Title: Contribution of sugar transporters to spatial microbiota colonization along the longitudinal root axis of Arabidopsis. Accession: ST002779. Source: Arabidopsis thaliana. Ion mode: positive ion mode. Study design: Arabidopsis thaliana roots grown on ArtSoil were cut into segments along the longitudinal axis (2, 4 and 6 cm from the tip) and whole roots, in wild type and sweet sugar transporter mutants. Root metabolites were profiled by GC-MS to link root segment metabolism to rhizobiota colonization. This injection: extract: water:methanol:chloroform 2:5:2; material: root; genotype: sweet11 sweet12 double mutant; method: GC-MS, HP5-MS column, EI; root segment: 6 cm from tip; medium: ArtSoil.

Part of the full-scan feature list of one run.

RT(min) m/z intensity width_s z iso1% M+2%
5.11 227.0 1.1e3 1 - - -
5.11 180.0 1.1e3 2 - - -
5.12 116.0 3.8e3 2 - - -
5.13 89.0 6.2e3 2 - - -
5.13 160.0 2.8e3 1 - - -
5.13 160.9 1.0e3 2 - - -
5.14 157.0 4.1e3 1 - - -
5.14 156.0 2.4e3 3 - - -
5.14 99.0 4.5e3 2 - - -
5.14 141.0 4.4e3 2 - - -
5.14 111.0 3.4e3 3 - - -
5.14 175.0 9.3e2 1 - - -
5.15 237.0 1.6e3 1 - - -
5.16 67.9 1.2e3 1 - - -
5.16 115.0 4.8e3 2 - - -
5.16 121.0 4.6e3 1 - - -
5.16 139.0 2.5e3 2 - - -
5.16 122.9 2.1e3 1 - - -
5.16 158.9 1.3e3 3 - - -
5.16 102.0 3.2e3 4 - - -
5.19 129.1 1.9e3 4 - - -
5.20 235.0 1.2e3 1 - - -
5.20 221.0 2.3e3 2 1 21 17
5.20 158.9 1.3e3 2 - - -
5.21 89.0 6.8e3 2 - - -
5.22 84.0 2.8e3 2 - - -
5.22 142.0 1.4e3 2 - - -
5.23 145.0 1.1e3 4 - - -
5.26 173.0 2.9e3 2 1 18 -
5.27 205.0 1.0e3 2 - - -
5.27 178.0 2.1e3 2 - - -
5.33 189.0 4.2e3 1 - - -
5.33 206.0 1.1e3 2 - - -
5.33 190.0 1.0e3 2 - - -
5.33 220.0 9.1e2 1 - - -
5.33 129.0 1.7e3 3 - - -
5.33 68.0 8.9e2 3 - - -
5.34 160.0 2.3e3 2 - - -
5.34 61.0 5.2e3 4 - - -
5.34 92.0 3.6e3 2 - - -
